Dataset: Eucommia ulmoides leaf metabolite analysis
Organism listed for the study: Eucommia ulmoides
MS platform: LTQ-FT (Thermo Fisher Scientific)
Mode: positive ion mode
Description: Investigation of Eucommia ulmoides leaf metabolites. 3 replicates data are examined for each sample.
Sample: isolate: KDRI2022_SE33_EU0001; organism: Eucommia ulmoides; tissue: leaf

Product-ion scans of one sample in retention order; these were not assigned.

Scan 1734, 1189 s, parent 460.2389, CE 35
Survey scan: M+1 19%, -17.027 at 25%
Ion m/z | abundance
--- | ---
135.132 | 628
244.929 | 107
260.917 | 31
280.849 | 1000
296.713 | 63
309.081 | 138
442.208 | 137
442.826 | 489

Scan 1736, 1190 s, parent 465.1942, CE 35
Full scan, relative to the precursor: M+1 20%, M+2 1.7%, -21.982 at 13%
Ion m/z | abundance
--- | ---
319.159 | 1000
320.205 | 32

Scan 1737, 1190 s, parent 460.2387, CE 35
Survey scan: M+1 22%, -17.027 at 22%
Ion m/z | abundance
--- | ---
135.087 | 629
245.054 | 105
260.857 | 29
272.955 | 31
280.930 | 1000
296.724 | 59
308.968 | 155
406.678 | 23
442.191 | 131
442.808 | 513

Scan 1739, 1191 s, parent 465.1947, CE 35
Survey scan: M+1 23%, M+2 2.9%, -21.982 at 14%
Ion m/z | abundance
--- | ---
319.177 | 1000
320.252 | 38

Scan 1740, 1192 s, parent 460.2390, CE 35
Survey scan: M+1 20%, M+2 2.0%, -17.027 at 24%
Ion m/z | abundance
--- | ---
135.145 | 623
244.993 | 101
254.837 | 23
261.057 | 31
272.845 | 43
280.866 | 1000
296.677 | 69
309.080 | 120
442.064 | 71
442.835 | 533

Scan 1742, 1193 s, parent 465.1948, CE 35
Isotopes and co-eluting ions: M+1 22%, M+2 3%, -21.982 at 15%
Ion m/z | abundance
--- | ---
319.182 | 1000
320.199 | 38

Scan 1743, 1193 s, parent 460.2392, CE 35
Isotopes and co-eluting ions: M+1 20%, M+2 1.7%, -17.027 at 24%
Ion m/z | abundance
--- | ---
135.106 | 633
245.043 | 137
260.920 | 26
273.060 | 27
280.841 | 1000
308.942 | 141
406.828 | 22
442.129 | 52
442.787 | 560

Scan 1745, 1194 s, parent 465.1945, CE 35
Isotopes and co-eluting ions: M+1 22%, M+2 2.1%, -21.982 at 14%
Ion m/z | abundance
--- | ---
319.153 | 1000
320.201 | 40

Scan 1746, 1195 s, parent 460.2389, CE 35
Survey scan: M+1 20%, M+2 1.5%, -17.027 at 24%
Ion m/z | abundance
--- | ---
135.085 | 774
245.133 | 128
254.819 | 24
261.028 | 35
272.956 | 31
280.271 | 134
280.941 | 1000
308.998 | 177
442.025 | 66
442.862 | 642

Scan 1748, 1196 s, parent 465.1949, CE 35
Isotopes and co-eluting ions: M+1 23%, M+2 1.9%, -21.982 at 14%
Ion m/z | abundance
--- | ---
319.154 | 1000
320.204 | 30

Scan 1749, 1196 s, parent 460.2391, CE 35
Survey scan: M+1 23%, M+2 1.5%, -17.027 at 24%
Ion m/z | abundance
--- | ---
135.085 | 670
244.997 | 113
261.043 | 30
273.070 | 34
280.861 | 1000
296.853 | 65
309.120 | 139
441.884 | 51
442.725 | 594

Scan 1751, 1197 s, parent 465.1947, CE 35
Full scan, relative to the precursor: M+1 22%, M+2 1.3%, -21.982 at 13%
Ion m/z | abundance
--- | ---
319.175 | 1000
320.271 | 37

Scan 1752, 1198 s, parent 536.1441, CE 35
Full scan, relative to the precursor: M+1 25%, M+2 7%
Ion m/z | abundance
--- | ---
175.030 | 36
234.096 | 80
235.145 | 30
278.093 | 42
284.100 | 25
294.113 | 175
338.033 | 1000
356.016 | 591
374.037 | 92
518.120 | 56

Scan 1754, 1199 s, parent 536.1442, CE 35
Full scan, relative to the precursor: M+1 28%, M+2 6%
Ion m/z | abundance
--- | ---
175.044 | 37
192.991 | 23
234.093 | 88
235.083 | 25
278.124 | 34
284.161 | 22
294.098 | 174
338.036 | 1000
356.038 | 586
373.986 | 80
518.112 | 53

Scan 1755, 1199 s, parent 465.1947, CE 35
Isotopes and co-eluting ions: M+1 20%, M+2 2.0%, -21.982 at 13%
Ion m/z | abundance
--- | ---
319.176 | 1000
320.182 | 34

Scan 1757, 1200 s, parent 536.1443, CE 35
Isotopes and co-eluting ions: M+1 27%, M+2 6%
Ion m/z | abundance
--- | ---
175.165 | 30
234.106 | 89
235.078 | 29
278.064 | 41
284.138 | 30
294.196 | 167
338.080 | 1000
356.041 | 602
373.958 | 86
518.016 | 55

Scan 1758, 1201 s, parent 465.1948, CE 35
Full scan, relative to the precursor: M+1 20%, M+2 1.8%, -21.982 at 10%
Ion m/z | abundance
--- | ---
319.156 | 1000
320.179 | 35

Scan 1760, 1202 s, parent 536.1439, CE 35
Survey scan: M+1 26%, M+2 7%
Ion m/z | abundance
--- | ---
175.110 | 36
234.072 | 82
235.073 | 29
278.101 | 45
284.144 | 27
294.126 | 170
338.085 | 1000
356.005 | 590
373.969 | 90
518.123 | 62

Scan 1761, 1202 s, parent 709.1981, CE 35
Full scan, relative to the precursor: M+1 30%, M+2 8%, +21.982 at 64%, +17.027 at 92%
Ion m/z | abundance
--- | ---
307.095 | 35
319.236 | 39
337.224 | 52
355.205 | 1000
390.239 | 23
448.315 | 20
499.195 | 219
517.000 | 129
529.296 | 37
535.342 | 42
547.385 | 61
610.611 | 24
627.219 | 27
628.168 | 31
672.544 | 22
691.093 | 296

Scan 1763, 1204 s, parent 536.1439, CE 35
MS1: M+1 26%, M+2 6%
Ion m/z | abundance
--- | ---
175.062 | 38
234.087 | 88
235.115 | 31
278.064 | 37
284.167 | 25
294.098 | 167
338.031 | 1000
356.045 | 619
374.053 | 88
518.029 | 49

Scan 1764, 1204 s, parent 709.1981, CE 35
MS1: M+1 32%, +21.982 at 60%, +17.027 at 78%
Ion m/z | abundance
--- | ---
297.194 | 36
325.208 | 36
337.105 | 80
355.210 | 1000
471.109 | 24
497.129 | 22
499.126 | 133
516.915 | 89
529.273 | 41
534.938 | 40
546.772 | 48
576.107 | 21
662.810 | 25
664.679 | 20
690.216 | 65
691.279 | 211

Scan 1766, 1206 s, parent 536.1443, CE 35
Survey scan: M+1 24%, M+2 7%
Ion m/z | abundance
--- | ---
175.033 | 36
234.080 | 82
235.097 | 25
278.088 | 42
284.146 | 27
294.188 | 174
338.050 | 1000
356.021 | 594
373.994 | 93
518.011 | 51

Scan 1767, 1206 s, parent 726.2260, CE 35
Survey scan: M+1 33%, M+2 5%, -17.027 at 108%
Ion m/z | abundance
--- | ---
337.156 | 99
355.066 | 236
499.196 | 124
516.904 | 253
561.234 | 21
563.170 | 30
577.236 | 22
639.454 | 30
690.221 | 41
690.831 | 120
707.279 | 24
708.160 | 63
708.808 | 1000

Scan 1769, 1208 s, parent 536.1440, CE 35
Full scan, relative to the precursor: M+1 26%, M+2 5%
Ion m/z | abundance
--- | ---
175.168 | 33
234.108 | 95
235.163 | 22
278.140 | 41
284.011 | 30
294.168 | 180
338.091 | 1000
356.004 | 630
373.986 | 82
518.030 | 61

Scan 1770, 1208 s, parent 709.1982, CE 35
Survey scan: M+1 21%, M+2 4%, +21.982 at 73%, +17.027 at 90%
Ion m/z | abundance
--- | ---
325.208 | 48
337.168 | 110
355.170 | 1000
499.133 | 201
516.983 | 145
535.356 | 52
547.152 | 20
562.117 | 20
569.407 | 22
627.247 | 34
663.225 | 34
665.363 | 23
690.555 | 64
691.248 | 250

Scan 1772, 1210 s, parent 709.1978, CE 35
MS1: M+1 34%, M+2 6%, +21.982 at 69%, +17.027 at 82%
Ion m/z | abundance
--- | ---
307.161 | 41
325.186 | 57
337.130 | 36
355.110 | 1000
447.303 | 24
471.207 | 21
498.094 | 21
499.232 | 297
516.573 | 29
517.222 | 149
529.223 | 25
535.297 | 42
546.440 | 24
547.227 | 37
553.222 | 30
561.288 | 22
610.903 | 48
663.369 | 58
664.781 | 53
681.623 | 22
690.468 | 102
691.198 | 262

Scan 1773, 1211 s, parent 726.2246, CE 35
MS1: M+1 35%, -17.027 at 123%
Ion m/z | abundance
--- | ---
337.163 | 51
355.067 | 259
499.154 | 91
516.958 | 302
563.344 | 21
690.802 | 118
708.244 | 145
708.942 | 1000

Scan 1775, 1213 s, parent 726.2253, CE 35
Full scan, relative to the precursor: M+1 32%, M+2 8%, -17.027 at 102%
Ion m/z | abundance
--- | ---
337.056 | 33
354.953 | 217
499.152 | 82
516.848 | 259
563.286 | 44
690.854 | 58
707.478 | 22
708.816 | 1000

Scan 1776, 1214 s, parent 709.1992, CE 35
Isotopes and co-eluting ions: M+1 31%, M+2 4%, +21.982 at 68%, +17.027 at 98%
Ion m/z | abundance
--- | ---
325.167 | 123
333.025 | 84
337.193 | 128
343.232 | 48
355.218 | 1000
454.327 | 39
471.162 | 35
499.081 | 403
509.336 | 56
517.048 | 352
529.075 | 101
532.153 | 35
535.039 | 142
540.701 | 40
546.350 | 38
547.300 | 107
558.003 | 34
572.309 | 44
592.111 | 56
593.301 | 41
611.199 | 114
612.161 | 39
627.375 | 41
663.302 | 83
664.843 | 63
673.119 | 57
690.418 | 113
691.120 | 388

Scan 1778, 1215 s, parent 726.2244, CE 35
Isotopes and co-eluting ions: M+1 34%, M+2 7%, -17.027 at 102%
Ion m/z | abundance
--- | ---
354.992 | 219
499.165 | 56
516.956 | 276
563.382 | 47
690.431 | 27
691.186 | 41
707.257 | 28
708.744 | 1000

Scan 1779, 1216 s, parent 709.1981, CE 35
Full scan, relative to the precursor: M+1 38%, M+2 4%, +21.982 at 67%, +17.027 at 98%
Ion m/z | abundance
--- | ---
297.130 | 70
319.164 | 71
337.169 | 152
355.115 | 1000
398.983 | 69
499.148 | 594
517.093 | 531
520.378 | 81
527.290 | 76
529.207 | 97
534.996 | 250
547.210 | 307
578.907 | 87
584.051 | 74
586.676 | 113
590.304 | 98
609.477 | 92
611.128 | 231
618.768 | 74
619.489 | 130
627.320 | 96
662.487 | 127
663.309 | 165
665.181 | 90
679.235 | 121
690.374 | 270
691.137 | 919
699.779 | 95

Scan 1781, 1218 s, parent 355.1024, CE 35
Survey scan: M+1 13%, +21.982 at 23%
Ion m/z | abundance
--- | ---
145.066 | 35
163.059 | 1000

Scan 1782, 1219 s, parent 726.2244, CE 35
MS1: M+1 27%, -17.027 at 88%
Ion m/z | abundance
--- | ---
337.065 | 30
354.982 | 217
447.158 | 90
461.322 | 26
499.246 | 119
516.867 | 346
561.279 | 20
562.313 | 31
563.235 | 138
564.223 | 70
577.080 | 26
610.284 | 20
627.348 | 34
628.307 | 23
639.334 | 35
665.704 | 21
682.182 | 20
690.939 | 296
698.184 | 22
707.380 | 33
708.813 | 1000

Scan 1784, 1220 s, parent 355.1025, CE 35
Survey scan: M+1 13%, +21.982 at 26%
Ion m/z | abundance
--- | ---
145.094 | 35
163.036 | 1000

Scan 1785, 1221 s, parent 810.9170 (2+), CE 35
Ion m/z | abundance
--- | ---
308.240 | 40
439.314 | 22
456.210 | 36
658.028 | 26
666.057 | 222
680.011 | 883
680.908 | 82
722.410 | 127
723.128 | 137
727.785 | 76
728.665 | 22
736.364 | 1000
736.975 | 683
780.361 | 23
788.126 | 327
788.989 | 32
792.755 | 47
793.539 | 117
801.688 | 59
994.456 | 58
995.409 | 36
1065.474 | 133
1066.518 | 55
1164.555 | 270
1165.588 | 146
1166.588 | 40
1221.539 | 129
1222.578 | 78

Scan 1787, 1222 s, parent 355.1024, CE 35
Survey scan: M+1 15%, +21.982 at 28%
Ion m/z | abundance
--- | ---
145.087 | 42
163.033 | 1000

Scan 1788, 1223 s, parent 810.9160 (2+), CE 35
Ion m/z | abundance
--- | ---
308.232 | 22
456.210 | 20
666.051 | 153
671.236 | 22
679.841 | 346
680.485 | 233
722.443 | 91
723.079 | 73
727.725 | 55
736.565 | 1000
737.418 | 90
788.109 | 201
789.000 | 22
792.761 | 37
793.546 | 75
801.653 | 40
994.423 | 38
995.449 | 26
1065.476 | 83
1066.524 | 40
1164.539 | 182
1165.564 | 101
1221.546 | 80
1222.583 | 55

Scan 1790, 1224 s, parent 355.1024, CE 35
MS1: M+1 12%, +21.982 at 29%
Ion m/z | abundance
--- | ---
145.009 | 40
163.048 | 1000

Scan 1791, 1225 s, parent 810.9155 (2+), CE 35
Ion m/z | abundance
--- | ---
308.285 | 35
439.278 | 28
456.165 | 30
555.238 | 27
657.873 | 23
666.087 | 241
667.118 | 24
679.810 | 490
680.456 | 375
722.630 | 239
727.701 | 77
736.335 | 1000
737.018 | 770
780.232 | 27
788.130 | 284
789.027 | 35
793.240 | 118
794.078 | 59
801.648 | 62
994.472 | 51
995.495 | 27
1065.514 | 136
1066.539 | 63
1164.498 | 250
1165.575 | 152
1166.532 | 30
1221.542 | 93
1222.578 | 62

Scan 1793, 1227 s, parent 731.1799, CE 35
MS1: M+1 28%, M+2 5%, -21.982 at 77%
Ion m/z | abundance
--- | ---
377.190 | 150
539.119 | 28
557.145 | 142
667.262 | 25
669.167 | 66
685.176 | 341
695.155 | 71
713.145 | 1000
714.150 | 22

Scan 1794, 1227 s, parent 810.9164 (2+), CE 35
Ion m/z | abundance
--- | ---
308.234 | 22
665.858 | 85
666.509 | 65
680.069 | 524
681.067 | 39
722.596 | 167
727.676 | 41
728.449 | 22
736.594 | 1000
737.458 | 67
788.195 | 220
793.186 | 77
793.954 | 25
801.720 | 36
994.487 | 41
1065.521 | 90
1066.583 | 40
1164.532 | 177
1165.573 | 104
1221.540 | 78
1222.563 | 44

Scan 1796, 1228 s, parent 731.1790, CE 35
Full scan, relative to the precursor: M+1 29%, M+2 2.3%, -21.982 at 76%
Ion m/z | abundance
--- | ---
377.109 | 156
539.169 | 21
557.149 | 139
667.211 | 30
669.174 | 64
685.208 | 357
695.175 | 65
713.154 | 1000

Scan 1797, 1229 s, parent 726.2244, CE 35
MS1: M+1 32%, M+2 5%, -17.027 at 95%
Ion m/z | abundance
--- | ---
273.116 | 92
325.148 | 29
447.180 | 230
499.162 | 171
517.000 | 309
690.859 | 1000
708.838 | 115

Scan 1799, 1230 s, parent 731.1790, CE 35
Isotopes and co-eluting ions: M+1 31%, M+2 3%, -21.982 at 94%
Ion m/z | abundance
--- | ---
377.143 | 157
539.224 | 25
557.101 | 155
667.215 | 29
669.225 | 68
685.173 | 360
695.200 | 77
713.183 | 1000
714.194 | 34

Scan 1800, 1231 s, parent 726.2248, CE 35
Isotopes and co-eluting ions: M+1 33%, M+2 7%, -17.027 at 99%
Ion m/z | abundance
--- | ---
273.108 | 115
325.154 | 27
447.053 | 262
499.172 | 166
516.962 | 297
690.864 | 1000
708.789 | 95

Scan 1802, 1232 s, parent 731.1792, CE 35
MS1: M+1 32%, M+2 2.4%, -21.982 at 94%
Ion m/z | abundance
--- | ---
377.130 | 155
539.152 | 27
557.134 | 142
667.241 | 30
669.206 | 75
685.157 | 368
695.174 | 69
713.135 | 1000
714.244 | 34

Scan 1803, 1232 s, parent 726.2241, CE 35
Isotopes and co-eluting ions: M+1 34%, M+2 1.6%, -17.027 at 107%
Ion m/z | abundance
--- | ---
273.100 | 99
325.181 | 28
447.054 | 247
499.079 | 166
516.978 | 290
690.822 | 1000
708.974 | 97

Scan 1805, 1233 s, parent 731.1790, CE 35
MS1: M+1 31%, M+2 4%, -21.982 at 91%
Ion m/z | abundance
--- | ---
377.151 | 148
539.205 | 27
557.181 | 147
667.226 | 29
669.226 | 64
685.167 | 364
695.188 | 64
713.183 | 1000

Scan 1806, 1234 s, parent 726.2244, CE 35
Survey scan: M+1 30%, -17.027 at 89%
Ion m/z | abundance
--- | ---
273.055 | 107
325.100 | 29
447.078 | 264
499.109 | 156
516.980 | 327
690.308 | 118
690.943 | 1000
708.884 | 100

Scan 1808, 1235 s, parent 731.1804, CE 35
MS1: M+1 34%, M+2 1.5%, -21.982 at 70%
Ion m/z | abundance
--- | ---
377.132 | 161
539.201 | 28
557.145 | 145
667.290 | 28
669.173 | 67
685.178 | 349
695.143 | 74
713.174 | 1000
714.143 | 30

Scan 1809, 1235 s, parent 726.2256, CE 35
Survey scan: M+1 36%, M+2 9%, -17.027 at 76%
Ion m/z | abundance
--- | ---
273.002 | 93
325.093 | 24
447.062 | 247
499.136 | 144
516.998 | 289
690.854 | 1000
708.788 | 94
